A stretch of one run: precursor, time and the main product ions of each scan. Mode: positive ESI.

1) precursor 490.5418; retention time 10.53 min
161.0836 | 7; 175.1697 | 4; 187.2065 | 4; 201.2204 | 6; 255.1874 | 4; 257.1703 | 100; 258.1779 | 26; 267.0565 | 4; 283.1616 | 20; 367.1512 | 10; 368.1657 | 5; 427.2287 | 7; 437.2168 | 5; 444.2326 | 6; 445.2172 | 15; 446.3411 | 6; 454.2844 | 4; 455.1870 | 16; 456.1989 | 8; 472.2268 | 31; 473.2153 | 100; 474.2087 | 26

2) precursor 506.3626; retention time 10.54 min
273.0956 | 2; 275.1446 | 3; 319.1225 | 5; 320.1270 | 4; 321.1795 | 3; 365.2638 | 3; 427.2561 | 25; 428.2083 | 9; 442.2586 | 3; 443.1962 | 3; 452.2602 | 3; 453.2906 | 4; 470.1876 | 28; 471.2008 | 21; 472.2741 | 5; 487.1674 | 2; 488.2266 | 100; 489.2158 | 33; 490.2590 | 7

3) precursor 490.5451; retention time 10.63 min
255.1770 | 9; 257.2147 | 73; 258.1899 | 13; 283.1918 | 36; 284.1758 | 8; 321.2226 | 6; 349.2119 | 6; 366.1824 | 10; 367.2505 | 11; 378.1505 | 5; 383.2596 | 5; 429.2785 | 6; 444.3489 | 6; 445.2679 | 20; 446.2687 | 7; 454.1951 | 11; 455.2261 | 17; 470.1685 | 7; 471.2417 | 19; 472.2644 | 58; 473.2353 | 100; 474.1991 | 35

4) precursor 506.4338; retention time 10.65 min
271.1781 | 7; 272.2187 | 14; 283.2064 | 6; 297.1833 | 3; 319.1506 | 4; 381.1747 | 3; 382.2205 | 3; 427.2027 | 11; 427.3590 | 3; 428.2708 | 6; 442.2626 | 12; 443.1817 | 3; 459.3039 | 4; 460.2740 | 11; 461.2289 | 5; 470.2407 | 31; 471.2293 | 23; 472.2603 | 5; 487.2311 | 31; 488.2162 | 100; 489.2279 | 30; 490.2162 | 5

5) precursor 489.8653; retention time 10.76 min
255.2173 | 7; 257.1812 | 20; 263.2207 | 5; 265.1465 | 9; 277.2191 | 4; 281.1888 | 19; 283.1705 | 100; 284.1575 | 25; 321.2549 | 6; 367.2437 | 4; 382.2195 | 70; 383.2069 | 20; 427.2231 | 12; 443.2564 | 6; 445.2175 | 12; 453.1432 | 5; 455.1350 | 4; 470.2112 | 26; 471.2478 | 19; 472.2101 | 20; 473.1888 | 33; 474.2795 | 9

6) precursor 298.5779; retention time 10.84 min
169.0225 | 7; 183.0527 | 29; 205.2094 | 11; 237.0532 | 15; 251.1791 | 6; 261.3029 | 6; 270.2404 | 8; 279.2091 | 100; 279.8964 | 11; 280.1216 | 8

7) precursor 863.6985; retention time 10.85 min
283.1958 | 18; 463.3330 | 5; 483.0877 | 4; 491.3153 | 11; 492.2266 | 5; 498.2039 | 7; 569.3280 | 8; 570.2769 | 5; 597.2560 | 18; 598.2673 | 7; 721.2833 | 16; 722.2974 | 6; 739.2935 | 23; 740.2514 | 7; 757.3943 | 5; 785.3729 | 4; 827.3323 | 100; 828.3074 | 31; 843.3242 | 5; 844.3467 | 4; 845.3396 | 63; 846.3206 | 30

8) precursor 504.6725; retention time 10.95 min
242.0848 | 6; 257.1561 | 8; 269.1876 | 6; 271.2167 | 18; 279.1578 | 4; 297.1843 | 15; 299.1437 | 11; 332.1061 | 6; 338.1665 | 5; 349.1366 | 22; 380.2412 | 4; 381.1242 | 14; 442.2248 | 4; 443.2692 | 6; 445.2376 | 4; 459.3506 | 8; 468.2101 | 13; 469.2264 | 12; 470.2009 | 7; 486.2631 | 100; 487.1890 | 81; 488.2031 | 25

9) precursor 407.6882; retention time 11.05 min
177.1606 | 12; 178.2122 | 2; 196.9652 | 2; 198.9650 | 5; 210.9873 | 3; 212.9702 | 4; 221.1352 | 2; 225.0368 | 2; 265.0785 | 6; 361.1264 | 16; 362.1059 | 6; 363.2212 | 6; 379.1730 | 17; 380.1447 | 3; 381.1340 | 3; 389.1086 | 100; 390.1179 | 20; 391.1274 | 26

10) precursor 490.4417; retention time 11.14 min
187.1465 | 2; 227.1305 | 2; 234.1356 | 3; 241.1971 | 4; 255.2100 | 5; 257.1791 | 12; 265.2120 | 3; 267.1739 | 4; 283.1531 | 100; 284.1863 | 21; 285.1489 | 2; 366.1404 | 3; 367.2178 | 7; 445.2415 | 5; 446.2652 | 4; 447.2287 | 3; 454.2583 | 2; 455.1898 | 7; 472.2079 | 13; 473.2100 | 44; 474.2191 | 12; 475.2044 | 2

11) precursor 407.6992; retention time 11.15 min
161.1156 | 2; 177.1469 | 11; 189.1501 | 4; 198.9243 | 8; 201.1329 | 2; 211.0663 | 4; 212.9583 | 2; 222.1155 | 2; 239.0822 | 3; 264.9824 | 3; 266.0219 | 3; 279.0149 | 2; 321.0450 | 3; 361.1291 | 21; 362.1672 | 3; 379.2049 | 10; 380.0417 | 2; 388.1104 | 3; 389.1116 | 100; 390.1756 | 8

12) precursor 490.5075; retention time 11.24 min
187.1695 | 3; 234.0691 | 3; 241.1197 | 3; 255.1608 | 4; 257.2321 | 13; 265.1288 | 6; 267.0820 | 4; 283.1539 | 100; 284.1860 | 16; 367.1603 | 6; 382.2315 | 3; 429.2149 | 15; 430.3284 | 8; 445.2350 | 6; 446.2015 | 5; 447.2290 | 5; 455.2326 | 10; 456.2991 | 3; 472.2537 | 34; 473.2010 | 77; 474.1943 | 18; 475.2861 | 3

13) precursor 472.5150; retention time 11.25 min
161.0941 | 5; 201.0854 | 6; 227.1321 | 12; 241.2051 | 9; 242.1244 | 5; 255.1961 | 12; 256.2634 | 6; 265.0566 | 8; 283.1821 | 100; 284.1863 | 18; 361.2560 | 6; 365.2276 | 6; 366.2052 | 12; 367.1869 | 7; 368.1652 | 6; 390.1826 | 7; 427.1365 | 5; 444.2905 | 20; 445.2335 | 6; 454.2487 | 14; 455.1931 | 15; 456.2352 | 12

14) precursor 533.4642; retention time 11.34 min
197.0332 | 9; 209.0985 | 8; 253.0728 | 85; 254.0550 | 13; 269.1664 | 7; 303.1508 | 11; 363.1591 | 8; 381.2112 | 7; 447.3358 | 6; 459.1879 | 6; 463.0984 | 6; 473.3033 | 11; 474.3625 | 6; 475.3454 | 10; 488.2703 | 9; 496.2666 | 8; 497.2133 | 11; 500.0779 | 6; 514.2504 | 63; 515.2583 | 25; 516.2886 | 20; 531.3231 | 100

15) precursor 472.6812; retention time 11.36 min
145.1145 | 3; 159.1156 | 3; 171.1406 | 3; 173.0873 | 4; 185.1638 | 4; 187.0943 | 4; 195.1203 | 3; 199.1732 | 4; 213.1382 | 3; 241.1928 | 8; 255.1957 | 24; 256.2211 | 4; 257.1822 | 5; 265.2098 | 5; 283.1655 | 100; 284.1590 | 21; 361.1639 | 4; 366.1877 | 9; 367.1459 | 4; 444.2461 | 3; 454.2094 | 3; 455.2012 | 3

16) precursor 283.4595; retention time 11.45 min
129.1237 | 19; 131.1442 | 29; 132.9328 | 13; 145.0527 | 12; 147.1182 | 19; 158.8030 | 15; 159.0811 | 100; 160.0203 | 16; 171.0366 | 12; 173.0502 | 27; 185.0340 | 32; 187.1293 | 28; 195.0216 | 16; 196.9903 | 12; 199.0909 | 41; 213.1242 | 17; 227.1022 | 37; 241.1975 | 55; 255.2598 | 27; 256.2708 | 28; 265.0677 | 20; 266.1518 | 22

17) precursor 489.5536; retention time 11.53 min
227.1459 | 2; 255.1773 | 5; 257.2367 | 3; 265.1576 | 4; 283.1637 | 45; 284.1709 | 8; 326.1963 | 5; 346.1141 | 5; 350.1176 | 2; 364.1800 | 7; 365.1048 | 4; 366.2403 | 3; 380.2285 | 5; 382.2148 | 100; 383.1705 | 29; 443.2367 | 5; 446.2849 | 2; 455.1978 | 2; 470.2364 | 24; 471.2408 | 20; 472.1996 | 8; 473.1863 | 6

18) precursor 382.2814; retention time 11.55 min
126.0547 | 13; 171.1212 | 11; 187.0941 | 13; 189.2000 | 9; 201.0923 | 11; 213.1260 | 17; 220.0290 | 13; 241.1863 | 13; 246.1074 | 11; 257.2555 | 31; 265.2081 | 11; 272.0763 | 13; 283.1497 | 64; 284.1415 | 11; 286.1308 | 10; 291.2015 | 9; 337.1613 | 83; 338.1753 | 24; 354.1889 | 10; 364.1523 | 56; 365.1400 | 100; 366.1318 | 12

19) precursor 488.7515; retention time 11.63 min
255.1962 | 6; 257.1515 | 5; 267.1369 | 3; 283.2021 | 96; 284.1747 | 5; 326.0866 | 6; 337.1546 | 3; 364.1824 | 7; 365.1828 | 5; 366.1635 | 5; 367.1615 | 4; 380.2257 | 6; 382.1851 | 100; 383.1932 | 20; 429.2434 | 3; 444.1620 | 3; 446.2938 | 3; 455.1387 | 3; 470.2222 | 33; 471.2070 | 13; 472.2017 | 16; 473.2323 | 16

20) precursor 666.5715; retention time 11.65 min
240.0975 | 15; 255.2103 | 12; 283.1862 | 49; 284.0902 | 11; 330.1138 | 28; 331.0986 | 15; 348.1185 | 20; 356.0668 | 17; 366.1815 | 26; 472.1818 | 16; 494.2455 | 16; 514.1886 | 24; 584.2690 | 22; 592.2565 | 100; 593.2722 | 36; 604.2255 | 17; 612.1581 | 12; 613.2023 | 11; 630.2624 | 45; 631.3480 | 13; 648.2880 | 48; 649.2986 | 21

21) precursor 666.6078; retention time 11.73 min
240.1057 | 12; 255.1445 | 20; 283.2096 | 47; 330.1138 | 29; 331.1236 | 12; 348.1181 | 19; 356.0937 | 16; 366.1899 | 29; 382.1599 | 26; 383.2050 | 13; 472.1874 | 17; 560.2709 | 17; 584.2879 | 18; 585.3262 | 11; 592.2166 | 100; 593.1987 | 25; 604.2211 | 14; 612.2194 | 18; 630.2556 | 51; 631.2937 | 19; 648.2561 | 81; 649.2748 | 40

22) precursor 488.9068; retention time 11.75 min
231.9914 | 4; 255.1270 | 8; 257.2065 | 4; 283.1749 | 97; 284.1143 | 5; 326.1451 | 8; 364.2386 | 8; 365.2561 | 4; 366.1951 | 5; 367.1689 | 4; 382.1867 | 100; 383.2071 | 8; 429.2522 | 5; 443.1503 | 4; 453.1915 | 7; 454.3333 | 4; 455.1642 | 7; 470.2513 | 44; 471.2051 | 26; 472.2415 | 15; 473.1990 | 14; 487.2636 | 5

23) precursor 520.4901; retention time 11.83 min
179.0478 | 15; 255.1865 | 4; 283.1761 | 100; 284.1698 | 25; 396.1748 | 6; 397.2252 | 3; 427.2621 | 5; 470.2220 | 9; 471.2033 | 5; 488.1935 | 14; 489.2364 | 4; 502.1544 | 46; 503.1297 | 10

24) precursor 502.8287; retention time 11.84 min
173.0306 | 3; 195.1104 | 5; 199.1018 | 4; 213.1656 | 3; 220.1131 | 4; 241.1825 | 5; 255.1196 | 10; 257.1884 | 6; 281.2774 | 4; 283.1661 | 100; 284.1427 | 27; 297.1847 | 11; 361.1458 | 6; 380.1869 | 3; 396.2022 | 59; 397.2957 | 14; 398.1945 | 5; 474.1186 | 3; 484.2450 | 5; 485.2046 | 5; 486.3173 | 3; 487.2320 | 6

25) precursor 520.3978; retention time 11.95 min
179.0496 | 14; 255.2039 | 4; 283.1957 | 100; 284.1670 | 21; 337.1227 | 4; 338.2396 | 3; 367.1612 | 5; 396.2317 | 9; 397.1773 | 3; 422.1659 | 4; 424.2181 | 3; 425.2206 | 3; 427.2183 | 5; 470.2828 | 4; 471.2840 | 4; 484.2008 | 4; 488.2663 | 8; 489.2320 | 5; 500.2460 | 10; 501.2263 | 9; 502.1563 | 53; 503.2090 | 14

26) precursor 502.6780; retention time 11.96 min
185.1661 | 5; 223.1175 | 4; 255.1914 | 9; 257.2057 | 5; 283.1779 | 93; 284.1895 | 11; 297.2072 | 4; 323.1320 | 4; 351.2339 | 10; 361.1813 | 5; 378.1578 | 4; 379.2031 | 4; 394.1667 | 7; 396.2217 | 100; 397.2453 | 29; 398.2018 | 22; 457.2206 | 4; 468.2260 | 5; 472.2035 | 4; 484.2691 | 26; 485.2245 | 17; 486.2684 | 10

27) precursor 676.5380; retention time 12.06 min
218.0923 | 8; 232.0875 | 10; 236.1224 | 2; 336.1196 | 39; 337.2079 | 7; 350.1576 | 79; 351.1501 | 21; 352.1569 | 3; 354.1128 | 5; 368.1988 | 8; 449.1999 | 12; 450.2086 | 3; 463.2361 | 33; 464.2867 | 4; 477.1937 | 2; 481.2541 | 2; 549.2916 | 3; 563.2393 | 100; 564.2256 | 26; 565.2434 | 3; 631.1954 | 2; 657.2738 | 2

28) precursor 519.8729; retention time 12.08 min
147.0628 | 5; 179.0520 | 16; 255.1497 | 3; 257.1541 | 3; 265.1073 | 3; 283.1661 | 100; 284.1714 | 24; 396.2348 | 12; 397.2085 | 3; 424.2462 | 3; 427.1765 | 5; 453.1648 | 5; 470.1971 | 3; 471.1149 | 4; 484.1914 | 3; 488.2241 | 8; 489.2136 | 2; 500.2122 | 4; 501.3841 | 4; 502.2156 | 57; 503.2190 | 11; 510.2478 | 2

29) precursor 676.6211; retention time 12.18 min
336.1509 | 42; 337.1588 | 10; 350.1790 | 55; 351.1682 | 15; 449.2027 | 13; 463.2435 | 20; 481.2267 | 12; 563.2830 | 100; 564.2801 | 27; 585.2226 | 17; 586.3112 | 9; 603.2627 | 9; 613.2349 | 12; 629.3356 | 15; 631.3143 | 74; 632.3007 | 29; 639.2239 | 9; 640.2675 | 14; 647.3295 | 14; 657.3184 | 81; 658.2827 | 29; 659.3873 | 11

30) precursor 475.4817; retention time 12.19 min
177.0699 | 17; 329.2836 | 4; 341.2555 | 5; 345.2721 | 4; 349.2831 | 8; 369.2428 | 5; 375.3199 | 5; 383.3035 | 11; 387.2715 | 4; 395.2628 | 11; 396.3560 | 5; 401.3434 | 9; 413.2655 | 10; 421.3300 | 24; 422.3047 | 7; 431.1925 | 5; 439.2924 | 59; 440.2945 | 23; 455.2254 | 8; 456.2930 | 6; 457.2906 | 100; 458.2627 | 29

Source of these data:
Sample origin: Fungi
Acquired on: amaZon X
Study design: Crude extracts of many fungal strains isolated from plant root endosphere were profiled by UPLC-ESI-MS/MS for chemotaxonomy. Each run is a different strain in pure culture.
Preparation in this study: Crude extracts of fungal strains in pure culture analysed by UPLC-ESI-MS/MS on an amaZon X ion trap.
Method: UPLC-ESI-MS/MS, amaZon X
Material: crude extract of pure fungal culture
Setting: root endosphere isolate
Dataset: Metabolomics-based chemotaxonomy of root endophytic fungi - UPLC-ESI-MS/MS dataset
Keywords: Endophytes, Fungi
